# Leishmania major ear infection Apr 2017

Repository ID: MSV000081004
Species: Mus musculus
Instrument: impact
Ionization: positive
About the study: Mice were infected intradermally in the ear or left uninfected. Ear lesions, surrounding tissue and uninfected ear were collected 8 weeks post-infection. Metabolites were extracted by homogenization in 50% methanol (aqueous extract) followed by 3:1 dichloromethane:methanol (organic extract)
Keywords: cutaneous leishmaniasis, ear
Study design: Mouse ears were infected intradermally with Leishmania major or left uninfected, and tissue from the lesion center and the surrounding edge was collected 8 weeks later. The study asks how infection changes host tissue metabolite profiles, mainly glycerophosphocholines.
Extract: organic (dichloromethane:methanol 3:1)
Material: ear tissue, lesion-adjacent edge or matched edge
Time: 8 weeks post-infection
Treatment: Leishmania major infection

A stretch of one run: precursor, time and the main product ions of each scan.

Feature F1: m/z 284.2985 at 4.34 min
# mass/charge Int.
79.0071 0.03
79.0611 0.03
83.0908 0.10
84.0880 0.13
93.0284 0.04
97.1092 0.09
98.0964 0.03
116.9888 0.03
126.9479 0.01
136.9950 0.03
150.9927 0.02
162.9798 0.03
190.0206 0.02
190.9649 0.02
210.9673 0.01
212.8814 0.02
213.9813 0.04
224.2366 0.04
243.8831 0.04
244.1358 0.02
244.9523 0.03
252.9120 0.03
262.9244 0.04
266.2870 0.09
268.2842 0.04
271.1889 0.03
282.2790 0.02
284.2992 1.00

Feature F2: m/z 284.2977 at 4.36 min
# mass/charge Int.
81.0768 0.04
83.0948 0.03
84.0884 0.08
89.0497 0.04
92.9530 0.02
95.0917 0.03
98.1126 0.03
127.9676 0.03
129.9852 0.02
139.0727 0.03
174.9863 0.03
176.9482 0.03
186.0003 0.03
190.9672 0.02
195.9650 0.03
210.9276 0.03
215.9334 0.02
218.8853 0.03
218.9081 0.03
245.8829 0.03
246.9276 0.04
246.9985 0.02
251.9217 0.05
262.9546 0.03
266.2893 0.15
267.2913 0.02
273.2058 0.03
284.2987 1.00

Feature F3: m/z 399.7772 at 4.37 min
# mass/charge Int.
81.0769 0.66
82.0722 0.34
86.1034 0.58
96.0906 0.23
98.9954 0.28
104.1127 0.38
118.9276 0.41
125.0039 0.34
136.9362 0.46
149.0340 0.19
152.0373 0.17
152.0564 0.21
154.9481 0.51
162.9552 0.30
172.9607 0.48
176.9597 0.19
180.9607 0.60
184.0758 0.47
190.9669 0.31
190.9848 0.19
198.9694 0.62
216.9822 1.00
220.9827 0.17
240.0336 0.26
254.0007 0.20
264.2708 0.92
309.2076 0.22
379.2634 0.33

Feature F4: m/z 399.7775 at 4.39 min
# mass/charge Int.
81.0777 0.23
86.1029 0.55
96.0924 0.17
104.1133 0.86
105.0558 0.20
118.9276 0.39
125.0037 0.26
136.9376 0.38
150.0406 0.24
154.9482 0.40
158.0396 0.32
162.9457 0.27
172.9556 0.68
180.9621 0.96
184.0743 0.44
190.9678 0.37
198.9731 0.54
216.9816 1.00
228.9851 0.22
240.0392 0.24
258.0439 0.24
264.2742 0.69
265.2733 0.19
313.2111 0.22
319.2040 0.21
331.2151 0.18
332.2239 0.18
388.7752 0.20

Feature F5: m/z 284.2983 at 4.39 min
# mass/charge Int.
83.0963 0.13
84.0864 0.16
84.9693 0.04
96.9523 0.04
103.0610 0.03
105.0504 0.04
108.0900 0.03
109.1077 0.04
115.9709 0.04
166.1575 0.04
167.1472 0.04
169.0230 0.04
170.1920 0.04
172.9571 0.12
178.1741 0.03
187.9365 0.03
190.0390 0.04
210.9304 0.03
220.8674 0.04
232.9652 0.04
251.9100 0.04
266.2854 0.05
267.2852 0.03
269.9211 0.04
279.9036 0.04
284.2988 1.00

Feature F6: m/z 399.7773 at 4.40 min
# mass/charge Int.
86.1028 0.68
91.0591 0.18
104.1149 0.55
118.9272 0.44
125.0071 0.32
136.9369 0.43
143.0360 0.19
149.0320 0.18
158.0399 0.14
162.9527 0.31
172.9574 0.18
180.9613 0.33
184.0766 0.31
190.9697 0.47
193.9608 0.12
198.9721 1.00
216.9822 0.87
237.2493 0.14
240.0335 0.19
252.1525 0.28
258.0456 0.40
264.2717 0.51
265.2746 0.21
331.2189 0.43
372.2712 0.13
379.2671 0.23
388.2666 0.14
397.2810 0.12

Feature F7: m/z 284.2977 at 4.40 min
# mass/charge Int.
79.0612 0.06
83.0948 0.08
84.0896 0.09
85.1053 0.07
99.1038 0.07
112.9712 0.06
133.9793 0.07
140.1495 0.05
155.9548 0.10
166.9906 0.06
172.9571 0.06
188.0340 0.06
195.0060 0.04
218.9545 0.05
233.1699 0.10
241.8921 0.05
251.9139 0.07
267.2870 0.10
284.2975 1.00

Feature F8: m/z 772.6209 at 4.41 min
# mass/charge Int.
81.0784 0.01
83.0924 0.02
86.1033 0.26
87.1053 0.02
95.0907 0.02
98.9894 0.01
125.0066 0.18
184.0777 1.00
185.0798 0.05
186.0819 0.01
264.2740 0.01
772.6094 0.01

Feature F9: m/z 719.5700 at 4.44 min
# mass/charge Int.
86.1037 0.24
87.1062 0.02
98.9918 0.01
104.1140 0.03
125.0055 0.22
184.0776 1.00
185.0807 0.06

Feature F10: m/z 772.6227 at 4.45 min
# mass/charge Int.
81.0772 0.01
86.1035 0.20
87.1076 0.03
95.0927 0.02
98.9918 0.02
104.1140 0.03
125.0058 0.18
126.0599 0.02
184.0786 1.00
185.0817 0.07
186.0843 0.01
204.0979 0.01
216.9777 0.01
264.2740 0.01
341.3060 0.01

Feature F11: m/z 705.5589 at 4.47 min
# mass/charge Int.
82.0739 0.01
86.1044 0.25
98.9895 0.01
104.1136 0.02
125.0059 0.26
184.0778 1.00
185.0811 0.06
250.2560 0.06
251.2610 0.02

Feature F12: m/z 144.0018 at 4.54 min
# mass/charge Int.
76.9445 0.10
79.9447 0.06
84.9534 0.08
84.9663 0.45
93.0786 0.07
93.9648 0.06
100.1206 0.08
102.9777 0.15
103.9522 0.11
105.0413 0.10
116.9815 0.12
120.0324 0.13
121.9723 1.00
125.9757 0.15
131.9641 0.06
132.9978 0.10

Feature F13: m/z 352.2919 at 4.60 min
# mass/charge Int.
79.0613 0.06
80.0555 0.06
81.0660 0.13
82.0747 0.26
83.0774 0.06
86.1034 0.22
95.0764 0.04
98.9741 0.06
98.9918 0.04
104.1136 0.06
125.0073 0.27
143.0165 0.10
171.0325 0.04
172.9525 0.06
179.1741 0.06
180.1749 0.04
184.0777 1.00
185.0854 0.14
217.0704 0.04
264.2190 0.04
264.2722 0.73
265.2845 0.19
295.1662 0.07
331.2184 0.04

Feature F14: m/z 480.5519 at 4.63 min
# mass/charge Int.
81.0756 0.05
98.9920 0.04
102.9502 0.02
125.0040 0.05
136.9258 0.03
137.0280 0.03
137.1004 0.02
159.1223 0.02
163.0256 0.02
184.0793 0.10
190.9590 0.02
195.0037 0.03
198.9751 0.04
242.2858 0.03
255.7507 0.02
256.3040 0.03
256.8722 0.03
257.2978 0.02
266.9614 0.02
269.1082 0.02
270.3160 0.03
271.3239 0.02
362.2693 0.03
373.2831 0.03
388.2309 0.03
416.3585 0.03
453.7342 0.03
480.5513 1.00

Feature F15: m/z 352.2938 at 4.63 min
# mass/charge Int.
79.0623 0.10
81.0688 0.08
82.0715 0.09
83.0977 0.08
85.1085 0.05
86.1051 0.23
95.0788 0.06
98.9940 0.11
105.0529 0.12
108.0876 0.04
110.1011 0.04
117.0099 0.05
124.0918 0.07
125.0033 0.64
184.0787 1.00
185.0796 0.10
213.1229 0.08
221.2211 0.05
236.2414 0.03
256.2747 0.07
264.2132 0.05
264.2709 0.26
265.2390 0.03
265.2703 0.09
281.8708 0.06
314.3064 0.05
346.9603 0.03

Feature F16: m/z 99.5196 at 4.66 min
# mass/charge Int.
86.9467 0.07
88.0117 0.21
88.0307 0.27
89.0046 0.13
95.0321 0.17
97.0171 1.00

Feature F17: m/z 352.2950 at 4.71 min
# mass/charge Int.
79.0620 0.22
81.0637 0.14
82.0693 0.12
83.0801 0.10
86.1049 0.58
95.0564 0.11
95.0809 0.09
97.0903 0.07
98.9886 0.10
104.1129 0.17
125.0061 0.53
145.0823 0.12
174.9362 0.14
184.0785 1.00
185.0844 0.08
186.0812 0.11
225.0354 0.10
256.0020 0.05
256.2673 0.21
264.2675 0.37
275.8523 0.37
293.1207 0.09

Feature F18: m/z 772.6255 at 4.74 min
# mass/charge Int.
81.0775 0.01
86.1039 0.21
98.9904 0.02
125.0058 0.16
184.0780 1.00
185.0806 0.07
186.0812 0.01
264.2680 0.01
772.6237 0.02

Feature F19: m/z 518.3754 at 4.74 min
# mass/charge Int.
86.1031 0.05
104.1138 0.05
105.0680 0.06
105.0811 0.06
124.9650 0.06
125.0053 0.06
133.1055 0.06
147.1242 0.15
173.0370 0.23
198.9707 0.05
214.1475 0.05
249.0721 0.86
250.0692 0.19
276.0703 0.05
281.8747 0.05
305.1323 0.79
306.1363 0.13
307.1409 0.09
361.1435 0.14
361.1977 1.00
362.2018 0.26
362.7734 0.09
363.0263 0.05
412.2303 0.05
417.2565 0.40
418.2596 0.15
473.3260 0.21
474.3284 0.11

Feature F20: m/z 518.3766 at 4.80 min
# mass/charge Int.
81.0783 0.06
97.0843 0.06
104.1137 0.09
105.0498 0.06
139.0336 0.07
154.9874 0.05
173.0402 0.21
173.9176 0.06
181.0103 0.05
184.0767 0.08
193.1633 0.06
246.9274 0.06
249.0707 1.00
250.0542 0.05
250.0792 0.07
274.0163 0.06
305.0821 0.06
305.1335 0.43
306.1362 0.08
306.8464 0.05
361.1940 0.82
362.1949 0.10
417.2522 0.24
418.2531 0.09
426.8183 0.05
473.3186 0.09
515.3128 0.06
515.3593 0.06

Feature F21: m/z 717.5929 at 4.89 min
# mass/charge Int.
81.0766 0.01
86.1036 0.24
87.1071 0.01
98.9912 0.01
104.1144 0.03
121.1087 0.01
125.0055 0.20
184.0777 1.00
185.0808 0.06
264.2699 0.02
573.4927 0.01

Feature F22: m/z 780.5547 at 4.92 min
# mass/charge Int.
86.1040 0.26
93.0756 0.01
95.0939 0.02
97.1064 0.01
98.9900 0.01
104.1144 0.02
109.1077 0.01
121.1070 0.01
125.0054 0.15
146.9854 0.06
184.0781 1.00
185.0825 0.06
389.3077 0.01
595.4665 0.01
719.4656 0.02
778.5361 0.02
780.5535 0.03

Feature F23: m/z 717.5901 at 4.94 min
# mass/charge Int.
86.1042 0.20
87.1068 0.01
95.0921 0.01
104.1134 0.02
125.0061 0.21
184.0780 1.00
185.0806 0.04
264.2733 0.01
573.4868 0.02

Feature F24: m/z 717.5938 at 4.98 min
# mass/charge Int.
86.1040 0.25
87.1073 0.02
95.0916 0.01
98.9905 0.02
104.1132 0.02
125.0058 0.25
184.0780 1.00
185.0790 0.06
264.2750 0.01
573.4893 0.01

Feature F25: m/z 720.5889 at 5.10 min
# mass/charge Int.
86.1041 0.33
87.1073 0.02
104.1142 0.03
125.0058 0.24
143.0170 0.01
184.0777 1.00
185.0798 0.05
186.0787 0.01
720.5910 0.02

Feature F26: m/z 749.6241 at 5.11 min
# mass/charge Int.
81.0768 0.02
86.1042 0.26
87.1052 0.01
91.0606 0.02
95.0926 0.02
98.9912 0.02
104.1143 0.02
125.0051 0.17
126.0082 0.02
184.0776 1.00
185.0788 0.05
186.0835 0.02
746.6020 0.02
747.6104 0.01
747.8643 0.01
749.6167 0.01

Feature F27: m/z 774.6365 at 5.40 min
# mass/charge Int.
79.0618 0.02
81.0775 0.03
83.0928 0.02
85.1077 0.01
86.1040 0.26
87.1088 0.01
93.0749 0.01
95.0916 0.02
97.1075 0.01
98.9907 0.02
104.1132 0.01
109.1063 0.01
125.0057 0.16
146.9867 0.06
184.0783 1.00
185.0811 0.07
186.0830 0.01
385.2819 0.01
575.5091 0.02
597.4892 0.02
721.4730 0.01
774.6281 0.01

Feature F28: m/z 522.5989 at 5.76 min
# mass/charge Int.
81.0777 0.10
82.0750 0.05
83.0206 0.06
94.0742 0.06
95.0857 0.05
97.1069 0.03
105.1121 0.05
106.0567 0.05
107.0759 0.04
125.0073 0.13
136.1245 0.03
184.0792 0.10
212.2493 0.06
236.2340 0.04
250.2482 0.07
257.2786 0.04
264.2690 0.15
270.3218 0.04
337.2892 0.04
339.2872 0.03
425.2773 0.05
457.3727 0.03
460.8261 0.05
517.2089 0.03
519.5117 0.03
520.3383 0.07
520.5861 0.03
522.6000 1.00

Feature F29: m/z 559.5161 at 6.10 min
# mass/charge Int.
125.0131 0.09
127.0383 0.07
131.9857 0.05
198.9782 0.05
229.0013 0.06
275.1935 0.05
278.0591 0.04
283.0344 0.06
343.0264 0.05
369.0906 0.11
369.9429 0.05
447.4602 0.12
556.5579 0.09
559.5135 1.00

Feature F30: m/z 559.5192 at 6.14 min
# mass/charge Int.
79.0616 0.06
105.0577 0.09
117.0783 0.06
125.1019 0.06
128.0435 0.08
169.1719 0.06
212.8183 0.06
220.0863 0.04
228.0349 0.04
244.0681 0.04
264.2730 0.07
282.2725 0.05
302.1508 0.09
327.0408 0.07
367.2306 0.06
368.2307 0.04
377.1903 0.05
420.8275 0.08
422.8300 0.05
439.7383 0.04
495.3109 0.05
512.3262 0.07
515.3161 0.06
538.5158 0.10
556.5587 0.05
556.6035 0.08
557.5016 0.04
559.5194 1.00

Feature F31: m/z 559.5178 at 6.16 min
# mass/charge Int.
79.0615 0.04
83.0914 0.07
93.0770 0.06
122.9915 0.05
251.0624 0.04
264.2609 0.03
270.1866 0.05
270.2849 0.03
340.2295 0.04
440.7616 0.04
498.7420 0.03
515.3251 0.03
552.3557 0.03
556.5274 0.03
557.4433 0.03
559.5204 1.00

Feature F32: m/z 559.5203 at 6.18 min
# mass/charge Int.
81.0424 0.05
97.1076 0.09
103.0470 0.07
108.0867 0.08
153.1010 0.09
163.0060 0.08
222.9156 0.05
251.2461 0.05
282.0341 0.05
284.2929 0.04
285.3102 0.07
338.3530 0.07
338.6610 0.07
341.1130 0.05
399.2521 0.08
424.9352 0.11
433.2785 0.05
451.7967 0.07
549.6849 0.07
556.4610 0.06
557.4496 0.04
557.7165 0.03
559.5186 1.00

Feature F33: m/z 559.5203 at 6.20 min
# mass/charge Int.
87.0477 0.06
90.9823 0.04
117.0998 0.05
122.0743 0.04
137.1024 0.04
148.0946 0.04
189.0082 0.02
192.1233 0.06
213.9073 0.04
227.0473 0.03
269.3011 0.03
280.9151 0.04
295.3451 0.03
321.2538 0.05
382.8431 0.03
427.2837 0.03
491.7235 0.06
520.3446 0.04
559.5208 1.00

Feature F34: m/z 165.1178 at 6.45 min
# mass/charge Int.
83.0545 0.09
83.0685 0.25
91.0613 0.06
96.0902 0.05
103.0623 0.06
106.0678 0.08
107.0657 1.00
107.0895 0.11
108.9176 0.04
112.0812 0.04
118.9751 0.20
121.0328 0.09
121.0832 0.14
123.0949 0.26
123.9873 0.10
124.0916 0.68
124.1596 0.06
125.0745 0.06
125.0942 0.08
148.0921 0.05
165.1153 0.08

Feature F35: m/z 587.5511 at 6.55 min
# mass/charge Int.
83.0126 0.04
85.0345 0.07
87.0517 0.04
104.0588 0.05
109.0946 0.04
142.9406 0.03
175.0177 0.04
198.9839 0.05
205.0913 0.04
252.2728 0.04
265.2755 0.05
267.2888 0.05
282.2819 0.15
283.2872 0.06
284.2840 0.17
287.1456 0.05
301.1114 0.04
301.2953 0.05
313.2805 0.05
318.2070 0.03
363.1996 0.04
364.6918 0.08
395.2813 0.03
530.3838 0.04
538.6580 0.04
555.1501 0.05
585.5695 0.04
587.5512 1.00

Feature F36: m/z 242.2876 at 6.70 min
# mass/charge Int.
77.0152 0.10
113.0201 0.09
115.0100 0.10
129.0522 0.14
176.0822 0.10
199.0787 0.06
242.2881 1.00

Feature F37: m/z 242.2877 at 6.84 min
# mass/charge Int.
85.1079 0.07
145.0575 0.10
242.2869 1.00

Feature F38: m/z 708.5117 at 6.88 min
# mass/charge Int.
91.0610 0.07
147.1213 0.17
251.0493 0.32
252.0508 0.04
307.1127 0.08
327.0800 1.00
328.0833 0.16
329.0804 0.02
363.1705 0.03
383.1422 0.78
384.1475 0.17
385.1537 0.04
439.2044 0.69
440.2088 0.20
441.2110 0.04
495.2667 0.88
496.2159 0.02
496.2697 0.26
497.2737 0.06
551.3286 0.46
552.3293 0.17
553.3274 0.02
607.3915 0.47
608.3919 0.14
609.3970 0.04
663.4530 0.34
664.4556 0.09
708.5098 0.16

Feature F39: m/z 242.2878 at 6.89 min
# mass/charge Int.
129.0538 0.13
170.0619 0.12
242.2850 1.00

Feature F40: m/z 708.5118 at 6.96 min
# mass/charge Int.
91.0603 0.04
105.0757 0.02
147.1222 0.14
251.0492 0.26
252.0544 0.03
307.1129 0.09
327.0801 0.68
328.0821 0.14
363.1746 0.03
383.1412 0.65
384.1459 0.14
385.1458 0.02
439.2040 0.81
440.2081 0.19
441.2116 0.03
495.2665 1.00
496.2702 0.33
497.2735 0.04
551.3297 0.54
552.3327 0.19
553.3347 0.03
607.3919 0.55
608.3937 0.21
609.3986 0.03
663.4542 0.38
664.4579 0.15
665.4620 0.03
708.5106 0.18

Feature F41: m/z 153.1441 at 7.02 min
# mass/charge Int.
92.0666 0.11
111.1041 0.08
123.0851 0.04
153.1447 1.00

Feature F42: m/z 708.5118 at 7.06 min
# mass/charge Int.
91.0600 0.05
119.0924 0.03
147.1226 0.16
148.1236 0.03
251.0497 0.29
252.0533 0.05
307.1131 0.07
327.0804 0.81
328.0836 0.16
363.1743 0.03
383.1422 0.76
384.1447 0.16
385.1503 0.03
439.2031 0.85
440.2079 0.25
441.2147 0.05
495.2669 1.00
496.2697 0.32
497.2816 0.06
551.3297 0.63
552.3331 0.22
553.3416 0.03
607.3921 0.56
608.3959 0.23
609.3959 0.04
663.4542 0.43
664.4576 0.19
708.5110 0.18

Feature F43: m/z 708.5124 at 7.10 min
# mass/charge Int.
91.0616 0.09
119.0913 0.02
147.1223 0.16
251.0496 0.29
252.0492 0.03
264.2733 0.02
307.1118 0.08
327.0812 0.76
328.0839 0.14
329.0859 0.03
363.1784 0.04
383.1423 0.66
384.1456 0.14
439.2048 0.80
440.2075 0.13
441.2051 0.04
495.2671 1.00
496.2708 0.31
497.2779 0.07
498.2838 0.03
551.3286 0.47
552.3327 0.12
607.3902 0.45
608.3947 0.18
609.3925 0.05
663.4540 0.24
664.4687 0.10
708.5189 0.05

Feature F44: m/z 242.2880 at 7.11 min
# mass/charge Int.
129.0558 0.08
130.0536 0.19
145.0458 0.10
147.0385 0.10
149.0230 0.07
177.0795 0.05
203.1565 0.05
227.1326 0.15
242.2875 1.00

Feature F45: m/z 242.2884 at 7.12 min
# mass/charge Int.
107.0676 0.10
112.0450 0.16
113.0261 0.16
125.0858 0.08
129.0571 0.16
133.0312 0.12
160.0779 0.04
242.2869 1.00

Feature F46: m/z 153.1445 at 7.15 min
# mass/charge Int.
95.0691 0.08
96.0885 0.08
97.0181 0.08
110.0786 0.11
124.1014 0.11
125.0808 0.09
125.1121 0.14
153.1445 1.00

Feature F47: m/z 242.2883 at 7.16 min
# mass/charge Int.
85.1079 0.08
91.0617 0.07
113.0141 0.10
129.0548 0.08
185.0848 0.13
227.1236 0.07
242.2885 1.00

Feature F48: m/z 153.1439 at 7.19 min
# mass/charge Int.
107.0564 0.13
111.0937 0.05
113.0662 0.08
125.1113 0.14
153.1442 1.00

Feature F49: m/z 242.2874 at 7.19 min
# mass/charge Int.
97.1087 0.06
113.0197 0.05
114.0211 0.06
118.0571 0.05
129.0536 0.16
131.0144 0.03
207.1340 0.07
225.1478 0.06
242.2869 1.00

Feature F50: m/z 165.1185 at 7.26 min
# mass/charge Int.
107.0676 1.00
108.0876 0.13
123.0982 0.10
123.1136 0.10
124.0903 0.11
125.0927 0.19
137.0730 0.11
148.1000 0.08

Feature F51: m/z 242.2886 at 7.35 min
# mass/charge Int.
111.0443 0.17
112.0452 0.07
113.0233 0.08
145.0487 0.07
147.0363 0.08
168.0755 0.06
207.1342 0.10
226.1238 0.04
242.2882 1.00
